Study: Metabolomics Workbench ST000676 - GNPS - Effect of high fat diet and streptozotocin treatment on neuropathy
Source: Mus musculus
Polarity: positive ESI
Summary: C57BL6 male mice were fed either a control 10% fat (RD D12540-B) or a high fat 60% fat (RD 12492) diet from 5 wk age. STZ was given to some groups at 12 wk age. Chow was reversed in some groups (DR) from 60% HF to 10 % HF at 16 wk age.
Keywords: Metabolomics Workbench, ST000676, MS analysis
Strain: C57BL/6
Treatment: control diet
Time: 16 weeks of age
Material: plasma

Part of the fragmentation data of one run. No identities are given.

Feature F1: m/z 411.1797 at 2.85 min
MZ = { 411.1797, 133.0632, 59.0638, 301.1320, 279.1574, 379.3309, 277.1155, 337.1858, 243.1030, 393.1624, 309.2151, 375.3680, 353.2482, 351.2112, 310.2168, 277.1683, 393.3261, 393.3569, 215.1079, 133.0989, 329.2386, 135.0797 };
relInt = { 999, 466, 148, 75, 75, 61, 50, 49, 47, 44, 39, 35, 34, 34, 32, 30, 27, 27, 26, 26, 24, 24 };

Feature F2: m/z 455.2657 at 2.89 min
MZ = { 321.2073, 455.2661, 395.2477, 414.2704 };
relInt = { 999, 809, 192, 69 };

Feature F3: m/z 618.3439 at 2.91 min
MZ = { 88.1122, 531.2731, 559.1655, 560.3704, 88.0766, 119.0850, 545.1534, 400.1790, 397.2139, 558.1690 };
relInt = { 999, 345, 237, 73, 50, 46, 36, 26, 23, 21 };

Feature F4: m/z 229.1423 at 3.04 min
MZ = { 127.0849, 198.1224, 127.9583, 85.0400, 187.1024, 187.1376, 129.0559, 54.9403, 187.1158, 166.0917, 128.0661, 55.0570 };
relInt = { 999, 665, 535, 490, 485, 485, 268, 175, 162, 152, 134, 88 };

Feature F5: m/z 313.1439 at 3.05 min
MZ = { 149.0224, 313.1456, 91.0546, 205.0843, 158.1870, 130.1601, 263.2385, 121.0262, 239.0709, 57.0695, 296.1844, 183.0647, 295.2616, 222.1181, 186.2172, 59.0616, 295.3210 };
relInt = { 999, 642, 620, 430, 163, 156, 105, 71, 59, 49, 41, 32, 30, 26, 24, 23, 20 };

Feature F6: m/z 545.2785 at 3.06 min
MZ = { 435.1682, 545.2778, 229.0010, 183.0396, 379.1070, 165.0295 };
relInt = { 999, 486, 287, 128, 85, 30 };

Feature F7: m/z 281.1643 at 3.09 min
MZ = { 151.0280, 150.0261, 149.0222, 281.1669, 207.0903, 206.0880, 122.0326, 121.0295, 205.0886, 239.1470, 198.0853, 94.0355 };
relInt = { 999, 655, 558, 250, 170, 65, 47, 41, 30, 27, 22, 21 };

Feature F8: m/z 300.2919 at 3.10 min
MZ = { 283.2614, 265.2512, 247.2406, 300.2915, 135.1140, 149.1310, 121.1011, 163.1464, 83.0867, 227.2010, 283.1741, 139.1102, 177.1620, 199.1655, 71.0877, 191.1794, 213.1845, 167.1443, 57.0732, 109.0998, 241.2121, 69.0715 };
relInt = { 999, 380, 228, 117, 56, 52, 50, 48, 47, 45, 45, 43, 41, 39, 39, 38, 37, 32, 32, 31, 30, 29 };

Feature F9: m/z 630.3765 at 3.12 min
MZ = { 630.3807, 531.2757, 100.1110, 119.0842, 397.1982, 133.0641, 586.2685, 263.1280, 612.1495, 527.2273, 83.0849, 220.1711, 411.1604, 411.1861, 519.0080, 243.1048 };
relInt = { 999, 370, 99, 96, 53, 30, 30, 21, 20, 16, 14, 13, 12, 12, 12, 11 };

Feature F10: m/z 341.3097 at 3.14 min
MZ = { 301.1412, 341.3087, 59.0623, 323.2226, 152.0620, 228.0940, 323.2985, 85.0652, 211.0945, 300.1839, 214.9544, 324.2969, 229.0377, 296.2920, 156.0735, 165.0746, 247.0492 };
relInt = { 999, 321, 265, 130, 59, 37, 32, 29, 28, 24, 23, 22, 21, 21, 21, 21, 20 };

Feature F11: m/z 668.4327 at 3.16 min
MZ = { 608.5023, 310.2155, 309.2103, 324.2293, 323.2279, 608.3984, 59.0638, 650.4975, 384.2539, 632.1757, 301.1424, 651.4245, 651.5037, 302.1545, 651.3483, 608.2505, 651.2908, 564.2786, 390.3388, 595.2514, 622.1736, 637.3354 };
relInt = { 999, 520, 512, 448, 429, 349, 204, 196, 151, 145, 143, 140, 140, 134, 133, 122, 119, 117, 111, 111, 110, 104 };

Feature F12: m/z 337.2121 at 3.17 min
MZ = { 59.0626, 337.2122, 279.0936 };
relInt = { 999, 613, 74 };

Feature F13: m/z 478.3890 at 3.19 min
MZ = { 478.3850, 88.1119, 443.3363, 461.2751, 419.3063, 371.1106, 437.1827, 357.3127, 167.9945, 460.2358, 443.2519, 419.2320, 443.3087, 337.2670, 302.1510, 315.1487, 443.2861, 59.0646, 404.1790, 397.3434, 396.1607, 461.3171 };
relInt = { 999, 451, 135, 99, 98, 89, 71, 68, 63, 62, 52, 50, 42, 38, 36, 33, 30, 28, 25, 25, 24, 24 };

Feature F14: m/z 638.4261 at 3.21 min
MZ = { 638.4278, 59.0623, 621.3151, 621.3536, 582.2601, 553.2551, 184.0718, 580.4456 };
relInt = { 999, 112, 58, 12, 10, 10, 9, 7 };

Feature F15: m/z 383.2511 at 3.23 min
MZ = { 323.2250, 383.2528, 341.2379, 301.1435, 324.2284 };
relInt = { 999, 702, 54, 40, 35 };

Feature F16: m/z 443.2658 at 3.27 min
MZ = { 443.2599, 323.2252, 309.2091, 383.2476, 341.2341, 324.2328 };
relInt = { 999, 607, 430, 245, 26, 12 };

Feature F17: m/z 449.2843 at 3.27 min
MZ = { 367.2804, 449.2879, 389.2621, 59.0626, 104.9920, 432.3364, 414.3248, 315.2329, 307.2495, 315.2175 };
relInt = { 999, 409, 242, 241, 74, 53, 26, 26, 23, 23 };

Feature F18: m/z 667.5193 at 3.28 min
MZ = { 667.5187, 607.4937, 309.2099, 323.2231, 383.2455, 341.2344, 327.2220, 365.2393, 665.3917, 607.3918, 301.1367 };
relInt = { 999, 183, 180, 123, 53, 8, 8, 7, 7, 5, 5 };

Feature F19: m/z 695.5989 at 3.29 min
MZ = { 351.3080, 695.5989, 580.5391, 635.4943, 350.3033 };
relInt = { 999, 462, 325, 41, 33 };

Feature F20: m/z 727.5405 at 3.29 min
MZ = { 667.5196, 443.2677, 727.5398, 309.2092, 383.2493, 323.2255, 607.4970, 668.3894 };
relInt = { 999, 262, 110, 103, 68, 44, 36, 21 };

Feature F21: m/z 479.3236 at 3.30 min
MZ = { 479.3238, 59.0631, 88.1120, 309.2074, 419.2213, 443.2662, 89.1153, 397.2290, 397.2491, 338.1993, 435.2774, 391.2930, 149.0210, 173.0771, 438.2726, 406.1899, 444.3346, 88.0758, 369.1718, 337.1664, 461.3712, 443.2003 };
relInt = { 999, 201, 152, 54, 48, 45, 28, 26, 21, 17, 17, 16, 14, 14, 12, 12, 10, 9, 9, 8, 7, 7 };

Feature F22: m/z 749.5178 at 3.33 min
MZ = { 749.5175, 689.4980, 465.2505, 615.4689, 629.4803, 616.1779, 367.2788, 443.2556, 405.2260, 391.2160, 689.2168, 732.4601, 574.3947, 708.4979, 654.1082 };
relInt = { 999, 722, 169, 129, 113, 61, 55, 53, 40, 39, 26, 20, 17, 17, 15 };

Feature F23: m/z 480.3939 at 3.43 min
MZ = { 480.3956, 88.1117, 167.9933, 89.1146, 463.3772, 462.2503, 59.0651, 414.2603, 338.1948, 445.3649, 267.1785, 281.0462, 462.3365, 463.3962, 197.0559, 439.3246, 239.1563, 421.2557, 308.3261, 161.1280, 169.0306, 339.2800 };
relInt = { 999, 539, 306, 213, 85, 83, 66, 64, 61, 46, 46, 43, 42, 38, 31, 30, 29, 29, 29, 27, 27, 26 };

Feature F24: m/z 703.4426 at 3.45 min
MZ = { 703.4376, 301.1396, 425.3231, 485.2786, 662.2936, 467.2615, 616.1626, 662.3170, 661.3020, 313.1540, 701.2659, 467.2890, 219.1748, 617.1647 };
relInt = { 999, 254, 180, 28, 25, 24, 17, 11, 10, 10, 8, 7, 7, 6 };

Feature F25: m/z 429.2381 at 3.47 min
MZ = { 429.2413, 59.0621, 412.3504, 383.3443, 88.1094, 394.3768 };
relInt = { 999, 338, 44, 20, 11, 10 };

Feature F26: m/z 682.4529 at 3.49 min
MZ = { 682.4554, 665.3510, 622.1798, 531.2720, 614.1821, 637.3589, 59.0623, 637.3306, 119.0846, 279.1316, 665.4888, 411.1801, 624.3909, 620.2830, 609.2865, 545.2458, 541.3265, 665.4100, 307.1131, 397.2033, 237.1665, 283.1642 };
relInt = { 999, 227, 143, 103, 87, 68, 67, 65, 58, 45, 38, 27, 27, 27, 27, 25, 25, 21, 19, 19, 19, 18 };

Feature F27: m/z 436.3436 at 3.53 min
MZ = { 436.3476, 391.2844, 149.0220, 167.0328, 377.1350, 419.3108, 419.3700, 377.1190, 419.3454, 401.3027, 395.3002, 195.1261, 57.0713, 279.1607, 401.3338, 395.0925, 383.3451 };
relInt = { 999, 877, 600, 178, 144, 122, 112, 98, 71, 70, 49, 48, 34, 25, 20, 20, 19 };

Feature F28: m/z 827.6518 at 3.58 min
MZ = { 425.3237, 827.6543, 437.1926, 532.2751, 651.4950, 531.2767, 549.3055, 437.3455, 413.2663, 436.3431 };
relInt = { 999, 416, 351, 310, 289, 166, 58, 58, 30, 28 };

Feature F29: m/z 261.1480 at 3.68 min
MZ = { 98.9781, 159.9967, 244.0990, 160.0294, 201.0319, 198.8904, 140.0013, 158.9946, 261.1512, 142.0855, 99.9764, 193.9394, 184.0906, 158.9821, 226.1034 };
relInt = { 999, 697, 656, 597, 521, 296, 279, 255, 254, 188, 157, 146, 142, 132, 79 };

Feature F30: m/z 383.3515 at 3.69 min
MZ = { 301.1419, 109.1011, 365.3387, 127.1111, 239.2311, 81.0714, 67.0568, 323.2214, 95.0857, 149.1286 };
relInt = { 999, 406, 177, 106, 64, 45, 34, 28, 21, 20 };

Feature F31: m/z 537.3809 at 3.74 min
MZ = { 403.3043, 385.2942, 129.0535, 281.0528, 147.0639, 477.2812, 519.3646, 239.2376, 416.0427, 282.0502, 520.1490, 433.2304, 504.0994, 477.2041, 372.9492, 59.0616, 119.0868, 501.4281, 479.2489, 269.1302, 111.0420, 69.0337 };
relInt = { 999, 774, 127, 110, 95, 93, 83, 78, 63, 61, 52, 52, 48, 39, 34, 29, 27, 24, 23, 23, 22, 22 };

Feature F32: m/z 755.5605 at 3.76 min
MZ = { 480.2778, 755.5543, 498.2865, 738.5329, 462.2656, 337.2525, 355.2626, 126.0216 };
relInt = { 999, 645, 571, 392, 245, 58, 48, 36 };

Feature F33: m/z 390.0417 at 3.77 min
MZ = { 349.2742, 373.3156, 373.2358, 311.2922, 261.1875, 131.0535, 355.2976, 88.1114, 149.0673, 346.0197, 313.2776, 133.0704, 119.0869, 149.0311, 129.0593, 128.9567, 111.0362, 355.2750, 349.0784, 349.2419, 149.0225 };
relInt = { 999, 771, 314, 191, 175, 155, 153, 153, 132, 101, 96, 94, 89, 66, 62, 62, 57, 51, 51, 51, 50 };

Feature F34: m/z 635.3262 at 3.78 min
MZ = { 635.3252, 579.2637, 523.2018, 618.1821, 467.1324, 219.1737, 467.1545, 279.1142, 163.1115, 361.1029, 335.1745, 241.1887, 633.2954, 500.1548, 271.2022, 573.1786, 617.2123 };
relInt = { 999, 181, 140, 54, 37, 27, 16, 15, 14, 12, 10, 8, 7, 7, 7, 6, 6 };

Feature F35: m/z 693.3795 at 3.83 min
MZ = { 415.2707, 414.2696, 413.2667, 302.1414, 301.1408, 633.1736, 303.1485, 661.1368, 59.0627, 413.9635 };
relInt = { 999, 996, 610, 358, 241, 213, 192, 32, 31, 21 };

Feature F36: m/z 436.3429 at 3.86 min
MZ = { 436.3416, 391.2822, 149.0220, 377.1256, 167.0330, 279.1595, 419.3158, 261.0438, 261.1453, 419.3659, 395.0980, 113.1315, 251.0508, 71.0855, 401.3352, 88.1122, 419.2321, 275.1578, 401.3053 };
relInt = { 999, 370, 290, 79, 57, 55, 39, 29, 28, 27, 18, 15, 14, 13, 13, 13, 11, 8, 8 };

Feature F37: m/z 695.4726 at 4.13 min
MZ = { 580.5359, 219.1725, 678.4530, 489.1779, 579.5305 };
relInt = { 999, 76, 33, 23, 22 };

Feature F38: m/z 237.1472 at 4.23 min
MZ = { 195.1005, 237.1492, 158.9981, 98.9746, 57.0724, 219.0497, 139.0414, 154.9750, 113.9481, 159.0348, 111.0425, 151.0696, 195.9985, 93.0350 };
relInt = { 999, 418, 147, 127, 110, 91, 60, 43, 33, 32, 29, 25, 24, 23 };

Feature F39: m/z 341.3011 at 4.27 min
MZ = { 301.1401, 341.3024, 301.0722, 323.3022, 152.0596, 324.3076, 265.0615, 165.0695, 323.2765 };
relInt = { 999, 116, 110, 64, 62, 43, 32, 31, 29 };

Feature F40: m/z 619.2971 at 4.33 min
MZ = { 619.2933, 589.2853, 563.2292, 533.2208, 117.0089, 560.1644, 361.1498, 417.2170, 515.3011, 584.4449, 617.3043, 575.2460 };
relInt = { 999, 113, 37, 18, 14, 14, 12, 9, 9, 6, 6, 5 };

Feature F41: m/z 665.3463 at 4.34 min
MZ = { 665.3465, 237.1636, 119.0853, 133.0646, 411.1782, 441.1927, 429.1852, 279.1245, 545.2545, 235.1487, 531.2723, 413.1963, 307.1194, 390.2683, 249.1316, 261.1137, 291.1241, 603.4506, 624.2957, 184.0706, 387.2002, 387.3313 };
relInt = { 999, 167, 105, 94, 80, 73, 63, 61, 52, 50, 37, 29, 28, 20, 18, 14, 14, 13, 13, 13, 13, 12 };

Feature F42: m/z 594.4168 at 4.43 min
MZ = { 594.4190, 577.3868, 119.0862, 443.3201, 184.0737, 457.2957, 577.4980, 487.0768, 307.2339, 592.5248 };
relInt = { 999, 812, 240, 59, 56, 31, 29, 20, 18, 17 };

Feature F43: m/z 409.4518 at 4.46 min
MZ = { 409.4521, 392.2849, 149.0227, 150.0263, 167.0332, 280.1620, 168.0370, 279.1590, 71.0863, 262.1510, 113.1321, 57.0724, 391.2857 };
relInt = { 999, 567, 473, 220, 78, 49, 37, 31, 17, 17, 16, 13, 11 };

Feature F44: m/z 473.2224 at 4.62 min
MZ = { 417.1579, 473.2209, 361.0965, 147.0196, 305.0332, 229.0016, 165.0300, 147.1156, 210.9903, 117.0092 };
relInt = { 999, 481, 137, 128, 60, 54, 52, 40, 40, 20 };

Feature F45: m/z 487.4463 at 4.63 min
MZ = { 487.4477, 59.0620, 97.0767, 445.3652, 301.1416, 427.3465, 470.3958, 427.2665, 427.2484, 445.3431, 88.1108, 150.0964, 420.3886, 209.0788, 215.1281, 165.0952, 296.8751, 470.3755, 381.3517, 339.0513, 179.0050 };
relInt = { 999, 324, 85, 37, 31, 31, 30, 17, 16, 14, 14, 11, 11, 10, 9, 9, 9, 8, 8, 7, 7 };

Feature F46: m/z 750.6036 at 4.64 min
MZ = { 413.2657, 184.0726, 617.1721, 579.5283, 733.4451, 301.1408, 360.3163 };
relInt = { 999, 63, 43, 37, 36, 28, 26 };

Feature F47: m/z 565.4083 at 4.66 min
MZ = { 413.3246, 431.3356, 565.4063, 509.1827, 413.3594, 453.1107, 453.1352, 267.2650, 129.0556, 335.1721, 147.0712, 223.0511, 103.0387, 505.2398, 271.2005, 243.1756, 215.1338, 434.3822, 137.1372, 69.0338, 111.0429 };
relInt = { 999, 948, 646, 385, 127, 107, 96, 85, 79, 71, 70, 68, 46, 44, 32, 30, 28, 27, 23, 21, 20 };

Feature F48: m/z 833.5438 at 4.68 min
MZ = { 833.5402, 417.1559, 592.2640, 704.3859, 219.1732, 648.3351, 770.5154, 798.4959, 742.4401, 816.5112, 760.4473, 486.2171, 524.2716, 773.5059, 648.3073, 335.1731, 163.1116, 468.2262, 562.3395, 760.4890, 217.1558, 703.3678 };
relInt = { 999, 488, 84, 82, 75, 47, 37, 30, 24, 23, 22, 21, 21, 19, 18, 17, 14, 14, 14, 12, 12, 11 };

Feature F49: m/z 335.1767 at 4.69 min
MZ = { 335.1790, 271.2043, 279.1104, 243.1726, 223.0546, 228.1452, 215.1424, 213.1703, 277.1339, 281.1310, 149.0211, 227.0809, 193.0370, 57.0748, 283.1337, 205.0325, 256.9619, 175.0350, 197.1343, 131.0863, 159.0830, 185.0355 };
relInt = { 999, 384, 208, 133, 122, 104, 103, 85, 85, 74, 64, 54, 49, 48, 47, 44, 41, 40, 36, 35, 29, 28 };

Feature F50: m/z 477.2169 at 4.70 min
MZ = { 417.1586, 335.1769, 361.0971, 279.1146, 271.2050, 223.0522, 305.0334, 215.1430, 477.2174, 243.1734, 213.1629, 159.0800, 193.0424 };
relInt = { 999, 527, 362, 260, 168, 142, 139, 87, 68, 39, 36, 23, 21 };

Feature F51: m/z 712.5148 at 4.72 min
MZ = { 644.2942, 88.1114, 694.3832, 694.3511, 621.3116, 89.1179, 643.3113, 671.4070, 695.4258, 652.1027, 694.4847, 621.2880, 694.3332, 677.4383, 668.3294, 652.0901, 644.2712, 509.1628, 621.3328 };
relInt = { 999, 620, 509, 483, 463, 426, 396, 346, 294, 190, 157, 143, 117, 116, 115, 114, 113, 101, 74 };

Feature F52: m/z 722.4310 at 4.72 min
MZ = { 621.3107, 722.4238, 102.1278, 509.1836, 565.2460, 101.1072 };
relInt = { 999, 972, 331, 64, 56, 25 };

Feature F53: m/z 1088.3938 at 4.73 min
MZ = { 616.1733, 1088.3811, 643.2870, 468.2499, 734.2777, 467.2414, 638.3289, 467.2605, 644.2994 };
relInt = { 999, 365, 74, 68, 62, 44, 41, 32, 32 };

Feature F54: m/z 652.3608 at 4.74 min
MZ = { 621.3074, 652.3511, 509.1868, 453.1351, 565.2657, 433.1472, 565.2438 };
relInt = { 999, 867, 125, 58, 49, 31, 24 };

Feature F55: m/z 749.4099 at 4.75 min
MZ = { 749.4052, 643.2963, 129.1011, 708.2261, 129.1365, 184.0729, 128.1182, 87.0559, 622.3337, 129.0543, 696.2681, 128.9538, 621.2947, 622.2927, 565.2426 };
relInt = { 999, 710, 447, 87, 77, 66, 44, 42, 40, 32, 28, 27, 26, 23, 19 };

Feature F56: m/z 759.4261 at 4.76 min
MZ = { 139.1216, 643.2924, 184.0741, 759.4175, 742.5326, 742.2279, 338.2818, 643.2719, 337.2701, 185.0788, 139.0508, 138.0899, 430.0680, 139.0860, 742.5121, 307.2824, 282.0494, 122.0958, 139.1459, 281.0447 };
relInt = { 999, 416, 222, 205, 162, 144, 122, 115, 109, 88, 78, 62, 41, 39, 36, 35, 33, 29, 23, 22 };

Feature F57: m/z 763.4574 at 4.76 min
MZ = { 143.1533, 763.4548, 703.2985, 143.1165, 643.2883, 721.3081, 621.3107, 616.1904, 722.2786, 719.3251, 337.2740, 722.2390, 616.1647, 338.2777 };
relInt = { 999, 835, 395, 132, 113, 65, 57, 42, 38, 30, 27, 25, 25, 21 };

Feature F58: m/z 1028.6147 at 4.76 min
MZ = { 621.3108, 638.3373, 1028.6163, 565.2460, 509.1844, 391.2852 };
relInt = { 999, 441, 167, 75, 34, 26 };

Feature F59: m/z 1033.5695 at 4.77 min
MZ = { 1033.5731, 643.2913, 413.2654 };
relInt = { 999, 742, 388 };

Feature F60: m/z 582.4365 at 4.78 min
MZ = { 565.4108, 413.3232, 431.3354, 565.2479, 582.4393, 129.0543, 267.2670, 147.0656, 547.3914, 509.1954, 509.1711, 453.1283, 547.4134, 69.0347 };
relInt = { 999, 989, 950, 373, 261, 94, 76, 58, 53, 46, 29, 23, 22, 20 };

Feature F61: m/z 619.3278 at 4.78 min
MZ = { 560.1938, 601.4592, 565.2322, 560.1517, 560.1733 };
relInt = { 999, 296, 191, 95, 95 };

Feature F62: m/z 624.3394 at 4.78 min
MZ = { 512.1951, 568.2538, 511.1896, 567.2571, 456.1304, 455.1324, 224.0531, 510.1895, 337.1813, 336.1786, 280.1176, 281.1212, 454.1310, 279.1136, 272.2079, 223.0521, 338.1864, 225.0559, 273.2122, 435.1597, 436.1580, 282.1225 };
relInt = { 999, 873, 688, 264, 217, 195, 119, 118, 114, 112, 104, 95, 90, 82, 82, 81, 79, 74, 56, 52, 48, 47 };

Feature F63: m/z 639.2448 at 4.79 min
MZ = { 622.3131, 566.2503, 510.1883, 454.1276, 509.1848, 565.2485, 336.1810, 621.3111, 335.1774, 279.1143, 272.2093, 453.1223, 280.1178, 624.3248, 271.2056, 223.0513, 623.9482, 623.7551, 224.0550, 623.3573, 215.1430, 620.3339 };
relInt = { 999, 361, 251, 219, 184, 129, 114, 112, 99, 75, 70, 70, 64, 62, 60, 57, 51, 44, 42, 32, 29, 29 };
